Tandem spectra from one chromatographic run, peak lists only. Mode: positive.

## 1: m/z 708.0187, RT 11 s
214.916: 0.10
250.936: 0.05
318.878: 0.04
363.863: 0.06
476.818: 0.05
563.063: 0.04
602.026: 0.12
644.009: 0.35
645.011: 1.00
646.015: 0.18
705.990: 0.37

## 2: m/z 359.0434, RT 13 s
112.895: 0.02
114.893: 0.05
138.049: 0.02
146.018: 0.02
199.991: 0.04
203.075: 0.03
204.023: 0.03
234.889: 0.02
242.017: 0.02
255.033: 0.06
257.050: 0.04
269.047: 0.21
271.062: 0.02
283.026: 0.02
301.046: 0.10
302.023: 0.03
315.055: 0.04
359.043: 1.00

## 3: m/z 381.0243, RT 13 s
80.948: 0.18
82.945: 0.11
96.922: 0.05
164.923: 0.07
196.863: 0.16
198.861: 0.22
199.987: 0.05
200.855: 0.04
203.051: 1.00
204.060: 0.07
206.889: 0.08
207.012: 0.05
264.859: 0.04
323.026: 0.07
381.025: 0.40

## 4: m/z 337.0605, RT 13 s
80.946: 0.08
82.943: 0.04
96.922: 0.04
138.051: 0.04
146.017: 0.02
160.036: 0.04
178.008: 0.03
203.075: 0.07
204.026: 0.12
208.896: 0.06
219.029: 0.02
220.030: 0.02
233.054: 0.04
247.065: 0.07
260.809: 0.02
276.978: 0.02
279.055: 0.06
337.061: 1.00

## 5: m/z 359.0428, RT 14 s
132.005: 0.03
160.003: 0.01
189.060: 0.02
199.989: 0.10
204.025: 0.04
239.013: 0.01
243.031: 0.02
255.032: 0.04
269.047: 0.28
270.052: 0.04
271.058: 0.03
287.058: 0.06
301.035: 0.09
314.035: 0.01
315.057: 0.06
337.081: 0.01
341.037: 0.02
359.043: 1.00

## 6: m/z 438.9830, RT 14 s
80.948: 0.13
83.023: 0.04
154.969: 0.07
164.929: 0.06
198.861: 0.06
207.010: 0.06
224.889: 0.04
256.816: 0.11
258.819: 0.08
261.006: 0.05
320.771: 0.04
381.015: 0.17
382.025: 0.09
403.006: 1.00
404.015: 0.07

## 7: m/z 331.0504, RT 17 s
123.093: 0.03
132.981: 0.04
147.026: 0.03
179.045: 0.03
203.055: 0.08
207.012: 0.04
207.040: 0.04
211.106: 0.04
215.067: 0.05
225.051: 0.15
243.061: 0.15
261.079: 0.03
269.042: 0.04
287.057: 0.18
289.033: 0.04
294.859: 0.03
305.064: 0.15
331.050: 1.00

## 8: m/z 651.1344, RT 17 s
315.079: 1.00
316.082: 0.13
359.042: 0.81
360.046: 0.13
403.005: 0.05
651.133: 0.33

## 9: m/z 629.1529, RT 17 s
315.077: 0.19
337.061: 1.00
338.064: 0.12
629.150: 0.12

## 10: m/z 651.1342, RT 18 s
203.050: 0.06
315.079: 1.00
316.082: 0.14
337.057: 0.09
359.042: 0.92
360.051: 0.12
381.020: 0.05
403.010: 0.11
438.986: 0.04
651.139: 0.28

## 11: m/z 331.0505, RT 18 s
143.032: 0.04
150.929: 0.04
187.103: 0.04
201.027: 0.05
203.053: 0.08
207.037: 0.07
211.067: 0.04
216.017: 0.05
217.027: 0.04
225.056: 0.11
226.049: 0.04
243.064: 0.20
260.059: 0.04
260.934: 0.04
287.053: 0.13
305.071: 0.16
306.073: 0.05
331.055: 1.00

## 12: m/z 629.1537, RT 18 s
315.079: 0.16
337.061: 1.00
338.064: 0.16
629.150: 0.06

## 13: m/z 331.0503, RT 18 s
147.026: 0.05
164.918: 0.09
168.030: 0.05
169.056: 0.05
170.946: 0.05
181.063: 0.08
201.054: 0.05
203.048: 0.07
212.007: 0.06
225.051: 0.18
231.062: 0.06
234.980: 0.08
243.060: 0.06
269.055: 0.13
270.047: 0.10
287.052: 0.30
305.060: 0.26
331.052: 1.00

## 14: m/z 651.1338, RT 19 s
315.079: 1.00
316.081: 0.13
359.040: 0.76
360.045: 0.13
403.007: 0.05
651.135: 0.19

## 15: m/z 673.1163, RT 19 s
85.984: 0.04
203.046: 0.06
204.020: 0.04
257.080: 0.04
315.080: 0.31
316.084: 0.07
327.363: 0.04
337.060: 0.52
338.068: 0.10
359.041: 0.06
375.007: 0.06
381.021: 0.27
396.991: 0.06
403.006: 0.04
418.985: 0.05
460.961: 0.06
494.962: 0.06
673.114: 1.00

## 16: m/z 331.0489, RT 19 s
80.947: 0.04
123.090: 0.04
160.026: 0.04
161.036: 0.03
193.013: 0.04
203.048: 0.05
204.061: 0.03
207.042: 0.06
243.067: 0.09
254.926: 0.03
261.071: 0.04
269.039: 0.04
269.272: 0.03
270.992: 0.04
287.053: 0.08
288.053: 0.04
305.065: 0.10
331.052: 1.00

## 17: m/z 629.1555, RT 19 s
315.081: 0.15
337.061: 1.00
338.066: 0.08
629.153: 0.10

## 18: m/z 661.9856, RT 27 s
170.058: 0.11
279.047: 0.09
315.084: 0.08
353.032: 0.15
358.786: 0.08
369.998: 0.10
373.003: 0.13
375.007: 0.11
388.992: 0.08
405.007: 0.08
428.842: 0.09
443.895: 0.07
448.085: 0.07
545.980: 0.08
560.070: 0.10
568.028: 0.10
622.024: 0.29
659.986: 1.00

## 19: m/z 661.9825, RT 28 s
203.049: 0.07
205.096: 0.06
228.968: 0.07
268.256: 0.06
274.979: 0.10
345.039: 0.09
348.830: 0.08
353.034: 0.06
368.988: 0.07
396.093: 0.11
477.955: 0.06
494.910: 0.08
520.028: 0.11
528.047: 0.07
532.909: 0.08
622.037: 0.63
659.897: 0.10
659.986: 1.00

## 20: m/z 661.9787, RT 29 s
149.020: 0.12
203.050: 0.07
254.067: 0.08
313.929: 0.09
315.078: 0.18
317.104: 0.10
343.038: 0.08
360.804: 0.09
368.714: 0.08
375.010: 0.16
478.012: 0.08
522.985: 0.09
541.960: 0.08
576.929: 0.10
603.855: 0.08
622.015: 0.39
659.979: 1.00
661.984: 0.13

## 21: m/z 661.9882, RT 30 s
161.010: 0.09
219.019: 0.07
315.073: 0.05
325.894: 0.07
359.918: 0.05
370.726: 0.07
388.844: 0.05
439.969: 0.05
452.977: 0.05
460.969: 0.06
516.917: 0.05
544.995: 0.06
576.958: 0.05
614.053: 0.05
622.019: 0.24
659.930: 0.04
659.984: 1.00

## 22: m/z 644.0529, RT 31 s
134.998: 0.39
288.296: 0.30
315.080: 0.41
353.025: 1.00
355.019: 0.22
407.045: 0.42
411.026: 0.39
448.968: 0.35
464.841: 0.30
474.907: 0.33
493.150: 0.27
521.238: 0.31
525.583: 0.27
556.714: 0.23
580.832: 0.23
581.927: 0.30
584.912: 0.27
641.005: 0.30

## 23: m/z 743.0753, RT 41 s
122.060: 0.19
210.052: 0.18
317.036: 0.11
375.008: 0.07
389.036: 0.10
528.008: 0.09
540.899: 0.07
548.808: 0.07
581.895: 0.07
583.032: 0.10
588.955: 0.08
610.231: 0.08
644.006: 1.00
645.047: 0.09
651.002: 0.08
683.559: 0.10
683.939: 0.08
684.127: 0.11

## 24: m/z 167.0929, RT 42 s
84.960: 0.04
120.080: 1.00
121.084: 0.10
131.052: 0.05

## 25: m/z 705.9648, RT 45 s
132.985: 0.06
257.080: 0.05
508.831: 0.05
590.111: 0.05
643.942: 0.06
644.012: 1.00
645.024: 0.16
646.007: 0.06

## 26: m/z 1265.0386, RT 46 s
487.311: 0.07
490.425: 0.07
559.900: 0.09
644.012: 1.00
644.998: 0.24
802.189: 0.06
1114.127: 0.10
1114.700: 0.05
1131.744: 0.05
1141.654: 0.07
1169.845: 0.07

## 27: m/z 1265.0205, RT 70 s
617.849: 0.10
643.935: 0.10
644.010: 1.00
644.799: 0.05
645.019: 0.46
646.012: 0.12
831.578: 0.07
863.194: 0.08
907.873: 0.05
1015.731: 0.11
1126.063: 0.07
1146.573: 0.09
1198.916: 0.06
1218.814: 0.09

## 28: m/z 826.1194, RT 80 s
188.070: 0.28
190.077: 0.05
203.053: 0.06
205.101: 0.23
206.101: 0.12
249.057: 0.08
265.941: 0.06
283.109: 0.05
496.004: 0.05
617.091: 0.05
621.974: 0.10
622.029: 1.00
623.048: 0.26
643.996: 0.08
653.863: 0.05
658.790: 0.05
681.691: 0.05
800.728: 0.06

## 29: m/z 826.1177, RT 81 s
188.072: 0.27
189.069: 0.06
205.097: 0.38
226.952: 0.05
433.023: 0.05
594.738: 0.04
621.088: 0.06
622.028: 1.00
623.006: 0.06
623.055: 0.09
624.039: 0.07
635.643: 0.05
757.694: 0.06

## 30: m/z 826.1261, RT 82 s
188.071: 0.12
205.095: 0.13
622.031: 1.00
623.032: 0.07
644.044: 0.05

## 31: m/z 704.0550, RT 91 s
644.008: 1.00
645.014: 0.17

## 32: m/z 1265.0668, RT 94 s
104.938: 0.05
134.999: 0.06
643.853: 0.05
644.016: 1.00
644.138: 0.05
644.998: 0.14
645.955: 0.09
645.995: 0.12
916.662: 0.06
1091.708: 0.07
1100.175: 0.05
1110.754: 0.05
1117.811: 0.07
1131.695: 0.05
1150.644: 0.05
1154.620: 0.05
1170.975: 0.05
1222.053: 0.05

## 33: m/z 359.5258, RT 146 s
120.080: 0.70
140.081: 0.29
157.099: 0.24
170.086: 0.15
184.109: 0.24
190.099: 0.20
194.119: 0.21
195.111: 0.24
207.110: 0.23
209.124: 0.21
210.122: 1.00
217.132: 0.32
254.160: 0.36
272.156: 0.27
322.186: 0.63
324.166: 0.17
327.191: 0.15
353.857: 0.35

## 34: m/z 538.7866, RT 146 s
119.050: 0.13
134.089: 0.12
157.111: 0.20
200.949: 0.12
217.152: 0.11
246.107: 0.09
360.090: 0.10
360.939: 0.09
370.955: 0.13
430.211: 0.12
455.510: 0.09
509.275: 0.26
518.285: 0.10
519.101: 0.09
523.506: 0.14
535.955: 0.35
537.122: 0.12
538.781: 1.00

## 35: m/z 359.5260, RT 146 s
103.052: 0.10
105.035: 0.10
120.081: 1.00
139.091: 0.13
170.112: 0.23
193.142: 0.16
210.123: 0.84
237.135: 0.12
237.258: 0.11
245.137: 0.15
254.156: 0.39
255.176: 0.13
316.861: 0.11
320.203: 0.16
322.183: 0.19
329.669: 0.39
353.860: 0.14
357.216: 0.11

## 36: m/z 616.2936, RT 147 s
187.071: 1.00
229.917: 0.43
232.915: 0.43
260.081: 0.33
274.932: 0.55
290.005: 0.47
304.094: 0.32
313.112: 0.38
334.182: 0.42
351.948: 0.35
393.974: 0.56
413.978: 0.65
460.160: 0.43
475.995: 0.36
515.880: 0.35
540.004: 0.81
555.266: 0.48
558.008: 0.40

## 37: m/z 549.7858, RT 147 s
110.071: 0.08
159.082: 0.03
187.070: 0.04
201.123: 0.03
211.069: 0.03
252.129: 0.03
271.177: 0.03
296.147: 0.12
306.110: 0.04
315.006: 0.04
324.146: 0.14
339.127: 0.05
416.924: 0.03
431.725: 0.03
471.503: 0.03
474.247: 0.03
499.745: 0.03
549.785: 1.00

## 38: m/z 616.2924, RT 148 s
187.070: 0.75
245.944: 0.85
246.921: 0.88
272.032: 0.61
287.943: 1.00
382.150: 0.63
393.978: 0.92
409.020: 0.63
411.984: 0.59
413.971: 0.64
434.043: 0.75
442.737: 0.59
462.956: 0.58
494.578: 0.61
535.319: 0.61
608.836: 0.64
610.310: 0.83
610.633: 0.59

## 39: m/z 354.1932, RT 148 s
104.084: 0.05
120.080: 1.00
141.110: 0.05
162.111: 0.06
175.117: 0.14
190.098: 0.05
192.112: 0.05
195.116: 0.06
210.122: 0.24
218.143: 0.05
237.136: 0.07
254.156: 0.16
264.151: 0.06
293.012: 0.10
305.163: 0.08
322.188: 0.17
344.994: 0.06
348.190: 0.09

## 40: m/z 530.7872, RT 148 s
116.069: 0.02
120.080: 0.02
157.109: 0.04
175.118: 0.08
235.115: 0.02
237.141: 0.04
374.185: 0.02
419.245: 0.03
452.735: 0.03
473.235: 0.03
476.991: 0.02
486.228: 0.03
513.277: 0.02
521.791: 0.03
522.279: 0.13
522.776: 0.07
526.256: 0.02
530.788: 1.00

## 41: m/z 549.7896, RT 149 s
110.071: 0.25
158.093: 0.04
159.088: 0.06
164.928: 0.04
172.076: 0.04
173.128: 0.07
226.154: 0.05
271.108: 0.04
293.016: 0.04
296.147: 0.05
325.143: 0.04
350.114: 0.04
358.871: 0.04
496.232: 0.04
522.337: 0.05
527.493: 0.05
540.263: 0.05
549.789: 1.00

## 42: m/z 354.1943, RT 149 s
120.080: 1.00
127.082: 0.11
175.116: 0.54
176.110: 0.11
209.138: 0.16
210.123: 0.32
217.137: 0.11
237.126: 0.15
245.124: 0.10
254.159: 0.18
264.160: 0.22
293.011: 0.20
305.152: 0.15
306.159: 0.11
321.675: 0.18
322.182: 0.39
323.192: 0.11
351.211: 0.16

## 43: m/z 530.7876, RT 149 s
149.109: 0.03
157.097: 0.05
175.038: 0.03
195.107: 0.03
217.136: 0.03
226.960: 0.04
261.150: 0.03
321.662: 0.04
339.167: 0.04
356.196: 0.03
409.227: 0.03
430.236: 0.03
449.954: 0.03
452.735: 0.06
471.907: 0.03
522.793: 0.06
523.271: 0.03
530.787: 1.00

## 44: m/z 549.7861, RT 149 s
134.998: 0.09
138.062: 0.10
246.913: 0.09
276.041: 0.10
296.137: 0.13
300.886: 0.09
324.161: 0.09
332.934: 0.08
341.183: 0.08
359.205: 0.08
404.880: 0.08
413.215: 0.09
427.891: 0.09
450.894: 0.08
474.204: 0.11
481.761: 0.08
489.107: 0.09
549.782: 1.00

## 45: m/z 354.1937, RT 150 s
120.081: 1.00
157.097: 0.11
162.113: 0.16
175.116: 0.42
176.105: 0.11
189.099: 0.10
193.147: 0.10
210.123: 0.47
217.134: 0.09
237.140: 0.20
254.163: 0.39
293.009: 0.13
305.158: 0.10
321.668: 0.30
322.184: 0.32
348.194: 0.16
349.199: 0.12
351.213: 0.12

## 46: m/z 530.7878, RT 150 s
127.087: 0.06
130.102: 0.07
156.080: 0.06
157.111: 0.06
176.117: 0.06
310.841: 0.07
316.018: 0.08
326.986: 0.08
352.872: 0.06
402.210: 0.06
407.888: 0.07
441.237: 0.06
468.880: 0.09
512.260: 0.07
522.781: 0.08
523.271: 0.06
528.709: 0.05
530.789: 1.00

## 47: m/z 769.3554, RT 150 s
159.071: 0.10
175.115: 0.20
274.100: 0.17
331.125: 0.22
388.236: 0.17
428.138: 0.20
446.254: 0.12
460.174: 0.11
501.314: 0.11
574.296: 0.21
575.299: 0.18
645.327: 0.45
646.347: 0.12
750.833: 0.18
758.420: 0.24
759.837: 0.12
764.724: 0.13
769.352: 1.00

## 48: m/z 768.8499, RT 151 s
158.095: 0.07
175.119: 0.06
187.075: 0.13
274.105: 0.11
442.149: 0.07
445.250: 0.18
460.167: 0.12
562.272: 0.06
574.299: 0.16
632.213: 0.07
645.328: 0.18
646.333: 0.11
676.328: 0.09
758.415: 0.19
759.846: 0.09
760.350: 0.07
766.067: 0.06
768.849: 1.00

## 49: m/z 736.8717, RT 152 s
136.076: 0.20
182.081: 1.00
183.081: 0.20
202.074: 0.21
239.101: 0.45
240.131: 0.19
241.140: 0.22
296.139: 0.20
382.180: 0.21
440.182: 0.25
445.256: 0.40
595.450: 0.22
646.344: 0.22
698.633: 0.24
733.326: 0.28
733.822: 0.43
734.322: 0.30
734.831: 0.30

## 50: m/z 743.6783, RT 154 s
205.096: 0.14
230.072: 0.22
258.069: 0.15
337.157: 0.19
481.269: 0.15
504.785: 0.15
505.214: 0.14
538.905: 0.20
550.748: 0.16
613.317: 0.16
628.943: 0.21
635.010: 0.15
651.329: 0.16
651.832: 0.21
664.503: 0.20
736.376: 0.19
737.647: 0.18
743.681: 1.00

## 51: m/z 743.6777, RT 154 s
240.132: 0.07
359.122: 0.10
471.741: 0.08
497.195: 0.12
579.300: 0.08
602.021: 0.07
656.317: 0.07
679.870: 0.08
680.340: 0.08
680.382: 0.07
680.846: 0.09
681.357: 0.16
737.319: 0.08
737.663: 0.14
738.682: 0.12
740.285: 0.09
741.315: 0.11
743.673: 1.00

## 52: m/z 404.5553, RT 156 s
86.096: 0.23
170.060: 0.20
173.126: 0.32
175.121: 0.56
223.137: 0.19
234.124: 0.18
271.181: 0.28
275.149: 0.19
288.200: 1.00
289.202: 0.27
309.139: 0.22
316.124: 0.19
317.672: 0.19
353.674: 0.23
360.855: 0.30
362.674: 0.25
398.892: 0.26
401.289: 0.72

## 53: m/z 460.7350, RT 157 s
120.081: 0.18
157.110: 0.05
185.090: 0.05
263.138: 1.00
264.143: 0.15
273.076: 0.05
320.671: 0.06
329.666: 0.11
355.668: 0.06
355.694: 0.07
363.192: 0.04
370.194: 0.06
378.195: 0.19
424.233: 0.05
432.234: 0.07
443.245: 0.05
452.232: 0.04
460.735: 0.10

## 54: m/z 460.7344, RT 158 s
254.160: 0.08
263.137: 1.00
264.138: 0.16
265.151: 0.05
307.156: 0.05
307.682: 0.04
320.660: 0.13
350.175: 0.10
377.184: 0.07
420.925: 0.04
451.724: 0.06

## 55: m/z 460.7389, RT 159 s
120.078: 0.13
157.103: 0.09
167.078: 0.09
209.140: 0.12
237.103: 0.09
263.140: 1.00
264.147: 0.29
315.669: 0.10
320.658: 0.09
329.660: 0.15
350.166: 0.13
378.196: 0.14
378.683: 0.09
384.663: 0.08
406.180: 0.08
424.226: 0.08
452.047: 0.08
460.734: 0.27

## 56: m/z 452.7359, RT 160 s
120.080: 0.06
237.139: 0.05
239.090: 0.06
252.130: 0.06
254.161: 0.05
263.138: 1.00
264.142: 0.18
321.667: 0.14
347.198: 0.07
350.169: 0.10
351.188: 0.05
361.192: 0.09
361.685: 0.05
370.201: 0.08
408.230: 0.05
443.728: 0.06
444.239: 0.04
452.732: 0.13

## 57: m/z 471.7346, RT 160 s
86.096: 1.00
132.100: 0.43
207.088: 0.12
245.184: 0.36
246.113: 0.11
246.187: 0.12
264.921: 0.14
296.148: 0.30
297.150: 0.13
324.140: 0.28
325.144: 0.14
363.346: 0.14
375.019: 0.13
379.165: 0.12
434.189: 0.24
453.179: 0.16
456.715: 0.24
466.927: 0.13

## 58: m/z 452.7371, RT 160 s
120.080: 0.06
185.089: 0.04
254.160: 0.05
263.138: 1.00
264.139: 0.18
321.670: 0.07
350.172: 0.14
361.191: 0.04
370.196: 0.16
370.694: 0.05
408.238: 0.06
443.731: 0.07
452.738: 0.17

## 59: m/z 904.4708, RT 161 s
229.092: 0.07
240.090: 0.07
371.161: 0.05
421.176: 0.08
577.001: 0.05
645.005: 0.07
648.771: 0.08
726.856: 0.06
729.080: 0.06
740.401: 0.06
767.597: 0.07
800.633: 0.06
808.777: 0.12
833.265: 0.05
863.423: 0.06
887.441: 0.07
889.476: 0.06
904.469: 1.00

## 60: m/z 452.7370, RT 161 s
120.079: 0.05
157.102: 0.04
263.138: 1.00
264.140: 0.18
265.141: 0.05
347.209: 0.05
350.170: 0.12
356.204: 0.06
361.190: 0.06
370.200: 0.09
408.235: 0.06
443.728: 0.07
444.237: 0.06
452.735: 0.22

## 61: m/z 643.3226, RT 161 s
87.057: 0.29
173.131: 0.33
174.135: 0.36
175.037: 0.32
201.123: 1.00
262.918: 0.33
271.211: 0.31
273.169: 0.29
397.188: 0.29
399.259: 0.30
425.705: 0.35
464.728: 0.29
524.199: 0.31
546.745: 0.35
564.715: 0.29
620.969: 0.39
627.304: 0.31
640.998: 0.30

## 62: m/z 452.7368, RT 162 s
120.079: 0.09
185.090: 0.05
254.162: 0.04
263.139: 1.00
264.145: 0.15
312.665: 0.06
350.168: 0.07
361.193: 0.14
361.692: 0.09
370.194: 0.10
370.704: 0.11
391.213: 0.05
444.235: 0.04
452.737: 0.15

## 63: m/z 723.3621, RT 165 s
86.094: 0.29
284.157: 0.19
367.241: 0.25
395.226: 0.33
419.242: 0.17
466.236: 0.16
525.225: 0.16
525.752: 0.15
540.611: 0.15
559.170: 0.20
580.784: 0.15
591.619: 0.54
591.957: 0.88
592.282: 0.28
592.627: 0.17
597.284: 0.15
713.879: 0.17
723.356: 1.00

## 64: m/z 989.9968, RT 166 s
218.926: 0.12
377.156: 0.12
580.273: 0.15
780.075: 0.14
806.454: 0.15
819.842: 0.13
824.426: 0.13
848.934: 0.12
849.430: 0.13
899.608: 0.12
916.962: 0.17
960.000: 0.14
966.144: 0.14
974.452: 0.15
978.942: 0.15
984.757: 0.15
987.674: 0.14
989.999: 1.00

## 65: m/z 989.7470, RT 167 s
168.058: 0.14
263.131: 0.18
285.111: 0.12
320.144: 0.14
364.173: 0.11
382.180: 0.21
421.186: 0.13
615.806: 0.12
653.070: 0.12
742.722: 0.14
822.212: 0.12
825.998: 0.12
829.130: 0.14
831.167: 0.23
831.768: 0.11
917.479: 0.13
977.246: 0.12
989.752: 1.00

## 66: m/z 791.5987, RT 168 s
110.068: 0.18
155.086: 0.14
263.138: 0.34
350.148: 0.12
443.195: 0.17
503.762: 0.12
527.736: 0.20
577.265: 0.40
577.788: 0.15
578.279: 0.17
633.293: 0.15
705.319: 0.14
787.870: 0.12
788.001: 0.19
788.581: 0.13
788.796: 0.12
789.448: 0.20
791.600: 1.00

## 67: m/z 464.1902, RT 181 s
99.988: 0.12
160.052: 0.10
203.067: 0.42
220.121: 0.12
227.174: 0.09
233.067: 0.10
282.190: 0.10
288.157: 1.00
289.163: 0.51
298.290: 0.11
301.156: 0.13
328.843: 0.10
343.096: 0.11
363.913: 0.11
367.082: 0.09
378.918: 0.12
404.703: 0.10
464.196: 0.87

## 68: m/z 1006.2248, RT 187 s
147.003: 0.09
318.128: 0.08
334.906: 0.08
354.973: 0.08
527.068: 0.11
535.829: 0.09
639.908: 0.09
643.862: 0.08
644.011: 1.00
645.024: 0.38
646.038: 0.11
760.474: 0.08
858.108: 0.07
873.611: 0.09
883.773: 0.10
948.092: 0.08
948.767: 0.07
1003.995: 0.11

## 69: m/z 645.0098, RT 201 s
80.949: 0.87
82.944: 0.63
87.045: 0.65
258.093: 0.83
347.391: 1.00
372.844: 0.63
407.041: 0.61
414.852: 0.61
425.044: 1.00
450.258: 0.65
464.804: 0.78
512.807: 0.70
512.940: 0.89
525.011: 0.78
541.914: 0.67
550.337: 0.50
576.508: 0.54
612.195: 0.67

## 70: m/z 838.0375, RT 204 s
187.142: 0.14
215.132: 0.13
216.143: 0.11
220.152: 0.13
311.180: 0.11
339.168: 0.14
343.207: 1.00
344.215: 0.13
356.156: 0.12
379.120: 0.14
427.285: 0.15
605.319: 0.14
672.049: 0.12
699.147: 0.11
733.512: 0.12
773.682: 0.11
826.852: 0.12
838.034: 0.66

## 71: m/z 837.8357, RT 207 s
120.082: 0.22
185.163: 0.14
187.143: 0.50
215.141: 0.56
216.143: 0.19
239.114: 0.13
249.120: 0.14
257.126: 0.14
272.169: 0.16
328.226: 0.43
343.211: 1.00
344.200: 0.18
358.207: 0.26
374.220: 0.14
376.193: 0.13
427.295: 0.17
792.173: 0.12
837.837: 0.34

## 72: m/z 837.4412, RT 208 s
121.081: 0.10
187.144: 0.41
188.143: 0.11
215.139: 0.45
216.140: 0.09
245.130: 0.11
257.126: 0.12
272.169: 0.09
277.116: 0.10
328.220: 0.20
343.207: 1.00
344.213: 0.14
427.290: 0.37
476.245: 0.12
521.778: 0.09
556.336: 0.13
834.729: 0.10
837.435: 0.22

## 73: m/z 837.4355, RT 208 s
187.144: 0.44
215.138: 0.36
216.141: 0.13
217.132: 0.12
245.132: 0.14
254.160: 0.10
272.173: 0.09
328.224: 0.35
329.224: 0.09
343.209: 1.00
344.207: 0.14
427.293: 0.11
574.360: 0.10
703.404: 0.14
793.047: 0.10
810.653: 0.07
829.613: 0.07
837.427: 0.15

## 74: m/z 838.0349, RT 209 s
101.066: 0.10
187.141: 0.30
215.135: 0.30
217.134: 0.12
219.153: 0.13
249.144: 0.12
254.158: 0.19
279.120: 0.12
328.221: 0.37
343.208: 1.00
344.212: 0.10
344.228: 0.12
375.206: 0.11
428.298: 0.10
685.391: 0.12
802.458: 0.10
836.471: 0.14
838.026: 0.32

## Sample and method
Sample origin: Homo sapiens
Mass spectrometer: maXis
Data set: DrugMetabolism
